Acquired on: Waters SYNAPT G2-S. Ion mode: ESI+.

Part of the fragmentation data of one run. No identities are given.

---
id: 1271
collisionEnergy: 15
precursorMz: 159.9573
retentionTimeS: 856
ms2:
  - [117.9381, 100]
  - [146.8736, 79]
  - [132.9073, 72]
  - [150.9268, 72]
  - [133.0981, 47]
  - [134.0663, 37]

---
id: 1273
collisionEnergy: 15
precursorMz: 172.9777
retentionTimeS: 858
ms2:
  - [112.9589, 100]

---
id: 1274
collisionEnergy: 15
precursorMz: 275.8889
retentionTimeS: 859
ms2:
  - [201.0470, 100]
  - [149.9058, 84]
  - [151.9248, 66]
  - [150.9139, 60]
  - [128.8726, 60]
  - [133.9079, 51]
  - [144.8694, 39]
  - [132.9022, 37]
  - [201.0424, 32]
  - [195.9139, 27]
  - [118.9208, 25]
  - [171.8820, 25]
  - [167.9190, 23]
  - [157.8928, 20]

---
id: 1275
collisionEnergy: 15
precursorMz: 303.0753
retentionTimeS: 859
ms2:
  - [209.8742, 100]
  - [245.8944, 22]
  - [227.8847, 22]
  - [128.8741, 20]
  - [210.8736, 9]
  - [207.8776, 9]
  - [144.8673, 9]
  - [213.8796, 8]
  - [192.8707, 7]
  - [225.8906, 7]
  - [228.8888, 7]
  - [227.8752, 7]
  - [208.8796, 6]
  - [142.9140, 6]

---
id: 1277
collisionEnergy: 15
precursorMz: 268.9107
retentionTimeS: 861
ms2:
  - [132.9039, 100]
  - [210.8791, 78]
  - [192.8732, 70]
  - [187.8464, 43]
  - [150.9159, 35]
  - [211.0781, 30]
  - [166.9339, 28]
  - [190.8786, 23]
  - [228.8869, 21]
  - [125.1368, 20]
  - [150.9217, 19]
  - [144.1382, 19]
  - [264.8976, 19]
  - [228.8972, 19]

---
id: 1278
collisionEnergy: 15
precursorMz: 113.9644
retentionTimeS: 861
ms2:
  - [100.5596, 100]

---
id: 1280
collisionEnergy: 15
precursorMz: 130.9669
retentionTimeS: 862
ms2:
  - [127.6123, 100]

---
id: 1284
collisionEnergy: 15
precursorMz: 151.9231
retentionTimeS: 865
ms2:
  - [113.9636, 100]
  - [111.9664, 28]
  - [113.9678, 27]
  - [112.9670, 24]

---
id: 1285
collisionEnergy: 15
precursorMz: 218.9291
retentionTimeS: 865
ms2:
  - [118.9197, 100]
  - [217.0926, 77]
  - [204.1490, 70]
  - [119.9713, 49]
  - [148.9200, 47]
  - [162.9359, 35]
  - [113.9401, 30]
  - [150.0396, 30]
  - [182.8174, 30]
  - [151.9227, 27]
  - [132.9036, 27]
  - [128.0676, 26]
  - [203.8302, 26]
  - [133.9152, 22]

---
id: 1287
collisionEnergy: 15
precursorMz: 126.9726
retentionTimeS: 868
ms2:
  - [110.9574, 100]

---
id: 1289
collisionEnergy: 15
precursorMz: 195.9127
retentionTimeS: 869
ms2:
  - [172.9594, 100]
  - [151.1151, 70]
  - [120.9544, 56]
  - [135.9468, 48]
  - [189.1795, 48]
  - [117.9360, 27]
  - [138.9647, 27]
  - [172.1246, 23]
  - [141.8683, 22]
  - [153.0486, 21]
  - [165.1203, 21]

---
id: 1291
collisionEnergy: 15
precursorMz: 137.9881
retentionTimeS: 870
ms2:
  - [115.2845, 100]

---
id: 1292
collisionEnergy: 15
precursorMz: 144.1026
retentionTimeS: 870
ms2:
  - [144.1035, 100]
  - [136.0153, 9]

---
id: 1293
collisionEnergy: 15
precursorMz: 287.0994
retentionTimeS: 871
ms2:
  - [209.8755, 100]
  - [212.8732, 25]
  - [210.8779, 21]
  - [149.9069, 17]
  - [229.8775, 16]
  - [192.8721, 12]
  - [227.8874, 11]
  - [215.7897, 10]
  - [211.8770, 10]
  - [211.8721, 9]
  - [172.8606, 9]
  - [247.8971, 8]
  - [192.9132, 7]
  - [114.9592, 7]

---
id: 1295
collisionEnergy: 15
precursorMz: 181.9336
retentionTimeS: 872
ms2:
  - [100.9566, 100]
  - [114.0684, 71]
  - [157.1138, 59]
  - [177.0359, 57]
  - [134.9773, 47]
  - [100.9331, 43]
  - [111.8588, 41]
  - [110.0946, 33]
  - [153.0692, 33]

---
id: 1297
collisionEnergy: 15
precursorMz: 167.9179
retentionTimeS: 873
ms2:
  - [128.9693, 100]
  - [112.9589, 65]
  - [112.9694, 55]

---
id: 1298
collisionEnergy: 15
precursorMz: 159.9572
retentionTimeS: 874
ms2:
  - [130.3280, 100]
  - [140.0663, 100]

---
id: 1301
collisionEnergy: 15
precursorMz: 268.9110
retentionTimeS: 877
ms2:
  - [132.9043, 100]
  - [149.9081, 72]
  - [210.8813, 70]
  - [150.9191, 60]
  - [263.7835, 60]
  - [184.8707, 51]
  - [209.9387, 49]
  - [212.9446, 47]
  - [161.1951, 42]
  - [254.1156, 40]
  - [144.9391, 39]
  - [189.0233, 35]
  - [211.8818, 33]
  - [169.8712, 32]

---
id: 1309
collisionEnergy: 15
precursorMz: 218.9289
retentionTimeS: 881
ms2:
  - [132.9038, 100]
  - [151.9224, 67]
  - [144.9053, 51]
  - [136.9298, 48]
  - [201.9357, 48]
  - [190.0842, 41]
  - [133.9104, 35]
  - [143.8591, 34]
  - [118.9205, 32]
  - [133.0589, 27]
  - [190.0679, 27]
  - [102.9275, 25]
  - [177.0468, 25]
  - [216.8363, 21]

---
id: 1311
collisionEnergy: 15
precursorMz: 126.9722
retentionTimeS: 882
ms2:
  - [109.1208, 100]

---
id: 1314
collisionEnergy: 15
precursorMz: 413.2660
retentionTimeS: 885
ms2:
  - [249.8389, 100]
  - [311.8368, 79]
  - [255.7906, 67]
  - [111.8941, 58]
  - [257.8219, 51]
  - [357.7570, 51]
  - [373.8140, 51]
  - [266.8376, 49]
  - [379.7801, 46]
  - [396.7932, 44]
  - [309.8416, 42]
  - [328.8073, 42]
  - [401.7500, 42]
  - [193.8951, 42]

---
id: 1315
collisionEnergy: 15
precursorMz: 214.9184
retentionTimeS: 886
ms2:
  - [118.9210, 100]
  - [167.9161, 37]
  - [134.9473, 32]
  - [168.9270, 31]
  - [136.9334, 31]
  - [157.9064, 28]
  - [132.9046, 24]
  - [185.8915, 24]
  - [100.9328, 23]
  - [126.9144, 23]
  - [168.9322, 20]
  - [174.1953, 20]

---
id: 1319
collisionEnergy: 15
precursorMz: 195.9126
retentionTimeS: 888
ms2:
  - [110.1003, 100]
  - [113.9647, 82]
  - [127.9593, 52]
  - [124.8802, 51]
  - [180.2292, 51]
  - [110.0714, 48]
  - [138.9654, 45]
  - [182.9091, 37]
  - [182.9904, 37]
  - [118.9228, 37]
  - [117.9358, 31]
  - [153.9104, 31]
  - [121.9545, 29]
  - [123.1613, 29]

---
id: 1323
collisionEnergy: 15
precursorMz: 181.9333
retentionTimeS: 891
ms2:
  - [133.0198, 100]
  - [140.9276, 63]
  - [100.9330, 60]
  - [148.9254, 58]
  - [123.0828, 35]

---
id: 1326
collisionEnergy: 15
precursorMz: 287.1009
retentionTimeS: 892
ms2:
  - [209.8748, 100]
  - [227.8827, 23]
  - [210.8711, 22]
  - [230.8836, 18]
  - [171.8566, 16]
  - [209.8670, 15]
  - [245.8937, 14]
  - [228.8868, 13]
  - [172.8617, 10]
  - [212.8691, 10]
  - [132.9047, 9]
  - [211.0620, 8]
  - [210.8824, 8]
  - [229.8740, 7]

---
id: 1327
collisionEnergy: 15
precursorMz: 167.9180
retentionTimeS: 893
ms2:
  - [149.9083, 100]
  - [128.9712, 88]
  - [115.0542, 71]

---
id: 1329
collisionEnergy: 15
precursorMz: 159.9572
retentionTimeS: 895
ms2:
  - [111.9982, 100]

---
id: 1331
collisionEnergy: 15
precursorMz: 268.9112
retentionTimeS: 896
ms2:
  - [109.1229, 100]
  - [155.8628, 97]
  - [192.8703, 96]
  - [116.0883, 67]
  - [230.2073, 61]
  - [175.0938, 58]
  - [178.0150, 55]
  - [113.9848, 54]
  - [152.1157, 54]
  - [140.8755, 51]
  - [210.8818, 47]
  - [102.0090, 45]
  - [103.1334, 45]
  - [189.8698, 43]

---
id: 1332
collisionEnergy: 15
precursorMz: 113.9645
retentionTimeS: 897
ms2:
  - [100.5171, 100]

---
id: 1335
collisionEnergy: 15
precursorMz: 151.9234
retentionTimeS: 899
ms2:
  - [111.9843, 100]

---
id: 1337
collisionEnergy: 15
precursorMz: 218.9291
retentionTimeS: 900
ms2:
  - [133.9129, 100]
  - [198.2082, 95]
  - [103.9913, 64]
  - [185.8308, 53]
  - [161.1805, 42]
  - [131.9090, 41]
  - [118.9420, 37]
  - [118.9205, 34]
  - [191.7717, 34]
  - [138.0446, 32]
  - [137.1494, 31]
  - [138.9680, 31]
  - [132.9060, 28]
  - [132.9384, 27]
